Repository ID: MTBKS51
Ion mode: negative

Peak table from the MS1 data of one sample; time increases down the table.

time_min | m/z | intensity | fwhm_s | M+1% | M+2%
15.87 | 218.819 | 1.7e1 | 6 | - | -
15.87 | 374.707 | 1.6e1 | 4 | - | -
15.89 | 406.269 | 3.3e1 | 13 | - | -
15.89 | 457.313 | 1.6e1 | 4 | - | -
15.89 | 789.222 | 1.2e1 | 4 | - | -
15.90 | 162.846 | 1.1e1 | 6 | - | -
15.91 | 184.864 | 2.4e1 | 5 | - | -
15.91 | 174.863 | 1.7e1 | 5 | - | -
15.91 | 713.182 | 2.4e1 | 7 | - | -
15.92 | 805.628 | 2.5e1 | 6 | - | -
15.92 | 555.364 | 1.0e1 | 5 | - | -
15.93 | 495.334 | 1.0e1 | 6 | - | -
15.94 | 234.822 | 3.7e1 | 4 | - | -
15.95 | 102.934 | 1.8e1 | 21 | - | -
15.95 | 407.267 | 1.3e1 | 7 | - | -
15.95 | 109.935 | 8.1e0 | 4 | - | -
15.95 | 167.868 | 7.1e0 | 4 | - | -
15.96 | 339.196 | 1.5e1 | 4 | - | -
15.97 | 951.573 | 1.2e1 | 4 | - | -
15.97 | 208.825 | 2.0e1 | 5 | - | -
15.97 | 355.168 | 1.8e1 | 6 | - | -
15.97 | 387.702 | 1.0e1 | 3 | - | -
15.98 | 306.756 | 1.2e1 | 4 | - | -
15.98 | 669.507 | 9.1e0 | 3 | - | -
15.99 | 499.357 | 2.6e1 | 5 | - | -
15.99 | 913.601 | 2.0e1 | 5 | - | -
16.00 | 684.516 | 1.3e1 | 5 | - | -
16.01 | 144.921 | 2.6e1 | 5 | - | -
16.01 | 311.163 | 7.1e0 | 5 | - | -
16.02 | 234.825 | 3.0e1 | 7 | - | -
16.02 | 160.842 | 1.8e1 | 11 | - | -
16.02 | 183.859 | 1.5e1 | 6 | - | -
16.02 | 198.868 | 1.5e1 | 3 | - | -
16.02 | 471.332 | 7.1e0 | 4 | - | -
16.03 | 465.330 | 2.5e1 | 9 | - | -
16.03 | 118.929 | 1.8e1 | 5 | - | -
16.03 | 190.858 | 8.1e0 | 6 | - | -
16.04 | 805.609 | 3.3e1 | 4 | 60 | -
16.04 | 136.895 | 3.1e1 | 4 | - | -
16.04 | 132.921 | 1.3e1 | 9 | - | -
16.04 | 949.551 | 1.2e1 | 5 | - | -
16.04 | 123.901 | 1.1e1 | 4 | - | -
16.05 | 184.864 | 3.0e1 | 4 | - | -
16.05 | 141.934 | 8.1e0 | 5 | - | -
16.06 | 201.859 | 3.5e1 | 10 | - | -
16.06 | 114.938 | 3.0e1 | 3 | - | -
16.06 | 272.788 | 1.4e1 | 9 | - | -
16.07 | 637.152 | 1.4e1 | 6 | - | -
16.07 | 569.367 | 1.0e1 | 4 | - | -
16.08 | 925.240 | 2.8e1 | 4 | - | -
16.08 | 199.801 | 9.1e0 | 5 | - | -
16.08 | 713.190 | 2.7e1 | 5 | - | -
16.08 | 263.165 | 2.6e1 | 4 | - | -
16.08 | 699.502 | 1.2e1 | 4 | - | -
16.09 | 293.178 | 3.3e1 | 14 | - | -
16.09 | 627.421 | 1.3e1 | 4 | - | -
16.09 | 283.787 | 1.2e1 | 5 | - | -
16.09 | 961.604 | 1.1e1 | 2 | - | -
16.10 | 325.187 | 3.2e1 | 13 | - | -
16.10 | 197.815 | 2.4e1 | 3 | - | -
16.10 | 926.224 | 2.1e1 | 5 | - | -
16.11 | 308.759 | 2.0e1 | 3 | - | -
16.11 | 208.824 | 1.2e1 | 5 | - | -
16.11 | 174.868 | 1.0e1 | 6 | - | -
16.11 | 341.717 | 1.0e1 | 4 | - | -
16.12 | 201.856 | 3.7e1 | 9 | - | -
16.12 | 219.838 | 1.5e1 | 6 | - | -
16.13 | 901.682 | 1.9e1 | 4 | - | -
16.14 | 641.428 | 1.3e1 | 4 | - | -
16.14 | 657.488 | 1.2e1 | 4 | - | -
16.15 | 325.181 | 2.7e1 | 6 | - | -
16.15 | 465.340 | 2.6e1 | 4 | - | -
16.15 | 210.823 | 1.0e1 | 5 | - | -
16.16 | 263.171 | 2.4e1 | 6 | - | -
16.16 | 707.482 | 1.2e1 | 5 | - | -
16.17 | 960.607 | 2.9e1 | 6 | - | -
16.17 | 343.719 | 7.1e0 | 5 | - | -
16.18 | 468.323 | 1.7e1 | 3 | - | -
16.18 | 312.756 | 7.1e0 | 5 | - | -
16.19 | 189.866 | 1.1e1 | 4 | - | -
16.19 | 225.799 | 1.1e1 | 5 | - | -
16.19 | 452.349 | 8.1e0 | 4 | - | -
16.19 | 749.425 | 8.1e0 | 3 | - | -
16.20 | 293.182 | 3.8e1 | 19 | - | -
16.20 | 173.869 | 7.1e0 | 5 | - | -
16.21 | 485.287 | 3.7e1 | 4 | - | -
16.21 | 118.932 | 1.5e1 | 5 | - | -
16.21 | 118.899 | 1.4e1 | 4 | - | -
16.21 | 160.918 | 9.1e0 | 6 | - | -
16.21 | 126.930 | 6.1e0 | 5 | - | -
16.23 | 144.924 | 3.4e1 | 20 | - | -
16.23 | 715.544 | 3.0e1 | 10 | - | -
16.23 | 509.341 | 2.8e1 | 3 | - | -
16.24 | 114.935 | 2.2e1 | 5 | - | -
16.24 | 762.539 | 8.1e0 | 4 | - | -
16.24 | 198.861 | 1.5e1 | 5 | - | -
16.24 | 102.952 | 1.4e1 | 5 | - | -
16.24 | 657.508 | 7.1e0 | 3 | - | -
16.25 | 236.816 | 1.7e1 | 3 | - | -
16.25 | 102.931 | 1.5e1 | 8 | - | -
16.25 | 208.827 | 1.3e1 | 7 | - | -
16.25 | 903.672 | 9.3e0 | 5 | - | -
16.26 | 308.751 | 1.9e1 | 3 | - | -
16.26 | 109.934 | 5.1e0 | 5 | - | -
16.27 | 823.447 | 6.1e0 | 4 | - | -
16.28 | 590.391 | 1.0e1 | 3 | - | -
16.29 | 201.857 | 3.5e1 | 22 | - | -
16.29 | 216.852 | 3.4e1 | 8 | - | -
16.29 | 901.677 | 3.1e1 | 7 | - | -
16.30 | 234.822 | 4.0e1 | 11 | - | -
16.30 | 325.188 | 3.1e1 | 10 | - | -
16.30 | 815.507 | 3.0e1 | 3 | - | -
16.30 | 925.239 | 2.4e1 | 6 | - | -
16.30 | 805.611 | 3.8e1 | 11 | - | -
16.30 | 169.880 | 9.1e0 | 4 | - | -
16.30 | 847.504 | 6.1e0 | 4 | - | -
16.31 | 695.419 | 1.9e1 | 3 | - | -
16.31 | 294.187 | 6.1e0 | 4 | - | -
16.31 | 299.263 | 5.1e0 | 3 | - | -
16.32 | 102.942 | 1.7e1 | 3 | - | -
16.32 | 183.856 | 1.4e1 | 7 | - | -
16.33 | 925.219 | 2.3e1 | 5 | - | -
16.33 | 407.267 | 1.3e1 | 9 | - | -
16.33 | 468.314 | 8.1e0 | 7 | - | -
16.33 | 614.435 | 6.1e0 | 7 | - | -
16.33 | 807.468 | 5.4e0 | 4 | - | -
16.34 | 195.812 | 2.2e1 | 13 | - | -
16.34 | 160.912 | 9.1e0 | 4 | - | -
16.35 | 263.166 | 2.1e1 | 3 | - | -
16.35 | 208.835 | 7.4e0 | 4 | - | -
16.35 | 815.486 | 2.1e1 | 5 | - | -
16.35 | 114.936 | 1.8e1 | 9 | - | -
16.35 | 118.931 | 1.6e1 | 5 | - | -
16.35 | 641.440 | 9.4e0 | 4 | - | -
16.36 | 125.928 | 3.2e1 | 7 | - | -
16.36 | 160.844 | 2.3e1 | 4 | - | -
16.37 | 183.861 | 9.1e0 | 4 | - | -
16.38 | 467.331 | 2.4e1 | 9 | - | -
16.38 | 197.858 | 1.4e1 | 11 | - | -
16.38 | 628.438 | 7.1e0 | 5 | - | -
16.38 | 701.515 | 7.0e0 | 5 | - | -
16.38 | 137.893 | 6.1e0 | 3 | - | -
16.39 | 437.311 | 1.5e1 | 3 | - | -
16.40 | 406.269 | 2.8e1 | 7 | - | -
16.40 | 218.826 | 2.7e1 | 7 | - | -
16.40 | 198.872 | 1.7e1 | 3 | - | -
16.40 | 846.626 | 8.1e0 | 4 | - | -
16.40 | 150.893 | 8.1e0 | 4 | - | -
16.41 | 185.862 | 1.0e1 | 3 | - | -
16.42 | 184.865 | 3.6e1 | 10 | - | -
16.42 | 162.838 | 2.5e1 | 6 | - | -
16.42 | 236.819 | 2.0e1 | 10 | - | -
16.42 | 219.840 | 1.9e1 | 2 | - | -
16.42 | 425.356 | 1.8e1 | 6 | - | -
16.42 | 723.558 | 1.3e1 | 3 | - | -
16.42 | 575.440 | 1.2e1 | 3 | - | -
16.43 | 451.324 | 2.2e1 | 6 | - | -
16.43 | 667.508 | 2.0e1 | 4 | - | -
16.43 | 453.333 | 1.3e1 | 7 | - | -
16.43 | 232.823 | 7.1e0 | 5 | - | -
16.43 | 475.331 | 4.8e0 | 5 | - | -
16.45 | 197.810 | 3.5e1 | 11 | - | -
16.45 | 424.335 | 2.8e1 | 4 | - | -
16.45 | 118.927 | 1.5e1 | 10 | - | -
16.45 | 817.561 | 7.1e0 | 4 | - | -
16.46 | 263.165 | 3.0e1 | 4 | - | -
16.46 | 195.814 | 2.7e1 | 6 | - | -
16.46 | 815.505 | 1.6e1 | 5 | - | -
16.46 | 102.932 | 1.4e1 | 5 | - | -
16.46 | 142.941 | 9.0e0 | 4 | - | -
16.46 | 306.746 | 7.5e0 | 3 | - | -
16.47 | 691.544 | 1.6e1 | 4 | - | -
16.47 | 669.506 | 1.2e1 | 4 | - | -
16.47 | 141.925 | 7.1e0 | 3 | - | -
16.48 | 406.276 | 3.6e1 | 5 | - | -
16.48 | 926.228 | 2.1e1 | 3 | - | -
16.48 | 236.814 | 1.5e1 | 5 | - | -
16.49 | 197.806 | 3.5e1 | 13 | - | -
16.49 | 144.922 | 3.1e1 | 4 | - | -
16.49 | 655.437 | 1.7e1 | 5 | - | -
16.52 | 806.624 | 2.9e1 | 3 | - | -
16.52 | 325.187 | 2.7e1 | 8 | - | -
16.52 | 132.923 | 5.1e0 | 7 | - | -
16.52 | 218.825 | 1.9e1 | 3 | - | -
16.52 | 135.897 | 1.4e1 | 3 | - | -
16.53 | 759.610 | 1.6e1 | 3 | - | -
16.54 | 465.338 | 3.1e1 | 10 | - | -
16.54 | 125.929 | 2.3e1 | 8 | - | -
16.55 | 960.599 | 1.1e1 | 4 | - | -
16.56 | 406.271 | 2.8e1 | 6 | 36 | -
16.56 | 712.497 | 2.0e1 | 6 | - | -
16.56 | 714.496 | 1.6e1 | 4 | - | -
16.56 | 574.429 | 1.3e1 | 4 | - | -
16.56 | 599.386 | 8.4e0 | 3 | - | -
16.56 | 395.262 | 8.1e0 | 5 | - | -
16.57 | 199.806 | 2.2e1 | 4 | - | -
16.57 | 114.934 | 1.5e1 | 5 | - | -
16.57 | 102.948 | 1.1e1 | 3 | - | -
16.57 | 887.688 | 1.1e1 | 5 | - | -
16.57 | 713.483 | 4.0e1 | 5 | - | -
16.57 | 120.994 | 1.3e1 | 2 | - | -
16.57 | 611.430 | 1.3e1 | 6 | - | -
16.58 | 760.612 | 1.4e1 | 8 | - | -
16.58 | 118.930 | 1.2e1 | 5 | - | -
16.58 | 165.035 | 5.1e0 | 3 | - | -
16.59 | 926.222 | 2.0e1 | 6 | - | -
16.59 | 219.827 | 1.0e1 | 3 | - | -
16.60 | 573.426 | 3.1e1 | 3 | - | -
16.60 | 713.182 | 2.7e1 | 6 | - | -
16.60 | 637.150 | 7.1e0 | 3 | - | -
16.61 | 713.473 | 3.8e1 | 5 | - | -
16.61 | 162.836 | 1.7e1 | 5 | - | -
16.61 | 199.799 | 1.4e1 | 5 | - | -
16.61 | 167.874 | 7.6e0 | 3 | - | -
16.62 | 925.214 | 2.8e1 | 3 | - | -
16.62 | 325.181 | 1.7e1 | 5 | 31 | -
16.63 | 759.608 | 1.9e1 | 2 | - | -
16.63 | 235.816 | 1.0e1 | 4 | - | -
16.63 | 496.312 | 1.6e1 | 4 | - | -
16.63 | 482.343 | 1.2e1 | 6 | - | -
16.63 | 264.163 | 1.0e1 | 6 | - | -
16.64 | 901.658 | 3.3e1 | 10 | - | -
16.64 | 457.294 | 6.2e0 | 6 | - | -
16.65 | 263.166 | 2.6e1 | 10 | - | -
16.65 | 573.440 | 2.5e1 | 4 | - | -
16.65 | 216.848 | 2.0e1 | 3 | - | -
16.65 | 407.262 | 9.2e0 | 4 | - | -
16.66 | 645.519 | 9.1e0 | 5 | - | -
16.67 | 695.518 | 1.7e1 | 4 | - | -
16.68 | 184.866 | 2.7e1 | 4 | - | -
16.68 | 926.253 | 2.3e1 | 6 | - | -
16.70 | 691.519 | 2.3e1 | 5 | - | -
16.70 | 760.592 | 1.5e1 | 4 | - | -
16.70 | 118.903 | 1.3e1 | 6 | - | -
16.71 | 236.818 | 1.5e1 | 4 | - | -
16.71 | 719.506 | 1.1e1 | 4 | - | -
16.71 | 132.871 | 9.1e0 | 4 | - | -
16.72 | 637.146 | 1.4e1 | 4 | - | -
16.72 | 160.846 | 1.0e1 | 5 | - | -
16.72 | 707.488 | 7.1e0 | 4 | - | -
16.72 | 740.503 | 6.1e0 | 6 | - | -
16.74 | 201.857 | 2.5e1 | 7 | - | -
16.74 | 233.159 | 8.1e0 | 3 | - | -
16.74 | 423.325 | 3.2e1 | 5 | - | -
16.75 | 572.426 | 3.7e1 | 21 | - | -
16.78 | 184.863 | 1.6e1 | 6 | - | -
16.78 | 698.522 | 1.6e1 | 4 | - | -
16.78 | 264.161 | 9.1e0 | 4 | - | -
16.79 | 325.185 | 2.6e1 | 2 | - | -
16.79 | 573.445 | 2.2e1 | 8 | - | -
16.79 | 407.272 | 1.1e1 | 4 | - | -
16.79 | 960.611 | 1.0e1 | 5 | - | -
16.79 | 218.828 | 2.7e1 | 6 | - | -
16.79 | 135.894 | 1.9e1 | 10 | - | -
16.79 | 182.992 | 1.3e1 | 6 | - | -
16.80 | 684.510 | 2.3e1 | 6 | - | -
16.81 | 926.240 | 2.4e1 | 6 | - | -
16.81 | 235.816 | 1.1e1 | 7 | - | -
16.81 | 145.923 | 9.1e0 | 5 | - | -
16.82 | 202.862 | 1.2e1 | 8 | - | -
16.83 | 925.221 | 2.4e1 | 8 | - | -
16.83 | 453.338 | 1.2e1 | 5 | - | -
16.83 | 714.505 | 1.1e1 | 4 | - | -
16.84 | 325.181 | 2.4e1 | 3 | - | -
16.84 | 696.525 | 1.7e1 | 6 | - | -
16.84 | 114.936 | 1.4e1 | 10 | - | -
16.84 | 670.477 | 9.0e0 | 5 | - | -
16.85 | 125.930 | 1.4e1 | 6 | - | -
16.85 | 573.432 | 2.0e1 | 12 | - | -
16.85 | 383.190 | 1.4e1 | 5 | - | -
16.85 | 309.150 | 8.1e0 | 4 | - | -
16.86 | 218.824 | 3.0e1 | 10 | - | -
16.86 | 222.842 | 1.7e1 | 6 | - | -
16.87 | 485.285 | 2.8e1 | 13 | - | -
16.87 | 102.935 | 1.6e1 | 10 | - | -
16.88 | 135.897 | 2.6e1 | 10 | - | -
16.88 | 926.217 | 2.0e1 | 5 | - | -
16.88 | 293.181 | 1.8e1 | 10 | - | -
16.89 | 118.904 | 1.4e1 | 7 | - | -
16.89 | 789.238 | 9.0e0 | 2 | - | -
16.90 | 759.618 | 3.1e1 | 13 | - | -
16.90 | 236.814 | 1.7e1 | 5 | - | -
16.90 | 482.335 | 1.3e1 | 6 | - | -
16.90 | 1120.835 | 8.1e0 | 4 | - | -
16.90 | 807.620 | 3.5e1 | 8 | - | -
16.90 | 585.396 | 2.3e1 | 3 | - | -
16.90 | 797.568 | 9.7e0 | 4 | - | -
16.90 | 790.208 | 9.1e0 | 4 | - | -
16.91 | 808.643 | 1.2e1 | 8 | - | -
16.91 | 197.854 | 9.9e0 | 4 | - | -
16.91 | 700.526 | 8.1e0 | 5 | - | -
16.92 | 683.498 | 3.3e1 | 7 | - | -
16.92 | 132.872 | 1.0e1 | 3 | - | -
16.93 | 959.570 | 1.2e1 | 4 | - | -
16.93 | 473.270 | 1.1e1 | 6 | - | -
16.93 | 454.357 | 6.1e0 | 5 | - | -
16.94 | 669.482 | 2.6e1 | 4 | - | -
16.94 | 339.201 | 1.3e1 | 3 | - | -
16.94 | 459.323 | 1.2e1 | 6 | - | -
16.94 | 653.507 | 9.1e0 | 5 | - | -
16.95 | 763.590 | 1.2e1 | 6 | - | -
16.96 | 263.160 | 2.3e1 | 3 | - | -
16.96 | 713.193 | 2.2e1 | 4 | - | -
16.96 | 453.335 | 1.1e1 | 4 | - | -
16.98 | 438.340 | 3.6e1 | 5 | - | -
16.98 | 466.335 | 1.2e1 | 5 | - | -
16.99 | 485.279 | 2.7e1 | 3 | - | -
16.99 | 198.864 | 1.1e1 | 4 | - | -
17.00 | 406.269 | 3.6e1 | 11 | - | -
17.00 | 815.593 | 1.7e1 | 3 | - | -
17.00 | 714.190 | 1.4e1 | 6 | - | -
17.00 | 782.478 | 1.3e1 | 3 | - | -
17.01 | 137.895 | 1.4e1 | 4 | - | -
17.01 | 670.508 | 1.0e1 | 5 | - | -
17.01 | 222.842 | 1.5e1 | 5 | - | -
17.01 | 132.994 | 8.1e0 | 6 | - | -
17.02 | 486.285 | 1.3e1 | 4 | - | -
17.03 | 926.243 | 2.0e1 | 9 | - | -
17.03 | 160.847 | 1.9e1 | 5 | - | -
17.03 | 637.151 | 1.5e1 | 4 | - | -
17.03 | 102.932 | 1.4e1 | 10 | - | -
17.03 | 577.443 | 1.4e1 | 3 | - | -
17.03 | 796.590 | 9.6e0 | 5 | - | -
17.04 | 135.893 | 3.6e1 | 5 | - | -
17.04 | 568.436 | 1.9e1 | 5 | - | -
17.04 | 760.638 | 1.6e1 | 4 | - | -
17.04 | 162.840 | 1.3e1 | 7 | - | -
17.04 | 599.376 | 9.2e0 | 4 | - | -
17.04 | 914.609 | 8.1e0 | 4 | - | -
17.05 | 197.811 | 2.5e1 | 3 | - | -
17.05 | 668.510 | 1.1e1 | 5 | - | -
17.05 | 120.903 | 1.1e1 | 6 | - | -
17.05 | 586.410 | 8.1e0 | 5 | - | -
17.06 | 236.816 | 2.7e1 | 4 | - | -
17.06 | 125.929 | 1.4e1 | 6 | - | -
17.06 | 197.862 | 1.1e1 | 4 | - | -
17.07 | 759.616 | 3.4e1 | 7 | - | -
17.07 | 713.180 | 2.9e1 | 10 | - | -
17.07 | 700.513 | 2.4e1 | 7 | - | -
17.07 | 137.887 | 1.1e1 | 5 | - | -
17.07 | 395.259 | 9.1e0 | 5 | - | -
17.07 | 695.550 | 1.9e1 | 3 | - | -
17.07 | 822.635 | 8.1e0 | 4 | - | -
17.07 | 789.221 | 6.1e0 | 5 | - | -
17.08 | 712.487 | 7.1e0 | 5 | - | -
17.08 | 847.538 | 6.3e0 | 4 | - | -
17.09 | 692.542 | 1.9e1 | 13 | - | -
17.09 | 168.984 | 7.8e0 | 6 | - | -
17.10 | 700.529 | 2.5e1 | 5 | - | -
17.10 | 220.823 | 2.4e1 | 8 | - | -
17.11 | 236.821 | 3.4e1 | 10 | - | -
17.12 | 325.179 | 2.6e1 | 5 | - | -
17.12 | 184.865 | 2.4e1 | 8 | - | -
17.12 | 1147.807 | 4.1e0 | 4 | - | -
17.12 | 263.166 | 3.0e1 | 23 | - | -
17.13 | 168.993 | 9.4e0 | 6 | - | -
17.15 | 182.987 | 2.0e1 | 3 | - | -
17.15 | 695.541 | 1.7e1 | 3 | - | -
17.15 | 425.093 | 7.1e0 | 3 | - | -
17.16 | 760.618 | 2.3e1 | 5 | - | -
17.16 | 573.428 | 1.4e1 | 3 | - | -
17.17 | 795.609 | 1.5e1 | 3 | - | -
17.17 | 162.840 | 1.3e1 | 4 | - | -
17.17 | 668.516 | 9.1e0 | 4 | - | -
17.17 | 277.150 | 8.1e0 | 6 | - | -
17.17 | 236.816 | 2.8e1 | 5 | - | -
17.17 | 407.264 | 1.5e1 | 4 | - | -
17.17 | 486.288 | 9.1e0 | 3 | - | -
17.17 | 525.422 | 6.1e0 | 5 | - | -
17.18 | 132.901 | 2.9e1 | 3 | - | -
17.18 | 202.855 | 1.6e1 | 4 | - | -
17.18 | 125.927 | 1.4e1 | 12 | - | -
17.19 | 709.558 | 2.1e1 | 4 | - | -
17.19 | 293.179 | 1.6e1 | 16 | - | -
17.19 | 789.507 | 1.1e1 | 2 | - | -
17.19 | 739.561 | 1.0e1 | 5 | - | -
17.20 | 682.519 | 1.3e1 | 5 | - | -
17.20 | 627.438 | 1.1e1 | 4 | - | -
17.22 | 759.603 | 3.2e1 | 5 | - | -
17.22 | 325.184 | 2.2e1 | 5 | - | -
17.23 | 368.988 | 1.0e1 | 4 | - | -
17.23 | 118.933 | 9.9e0 | 3 | - | -
17.23 | 714.187 | 1.8e1 | 6 | - | -
17.23 | 483.348 | 1.6e1 | 3 | - | -
17.23 | 114.938 | 1.4e1 | 4 | - | -
17.24 | 915.674 | 1.9e1 | 4 | - | -
17.24 | 197.804 | 1.9e1 | 4 | - | -
17.24 | 709.546 | 1.8e1 | 8 | - | -
17.24 | 700.497 | 1.6e1 | 3 | - | -
17.24 | 901.682 | 1.1e1 | 6 | - | -
17.25 | 495.336 | 3.3e1 | 2 | - | -
17.25 | 925.221 | 2.6e1 | 7 | 88 | -
17.25 | 150.892 | 1.7e1 | 5 | - | -
17.25 | 672.508 | 1.4e1 | 4 | - | -
17.25 | 102.943 | 8.6e0 | 4 | - | -
17.26 | 220.828 | 1.9e1 | 6 | - | -
17.26 | 798.560 | 1.8e1 | 4 | - | -
17.26 | 222.839 | 1.6e1 | 6 | - | -
17.26 | 1001.259 | 1.2e1 | 3 | - | -
17.27 | 807.619 | 3.7e1 | 7 | - | -
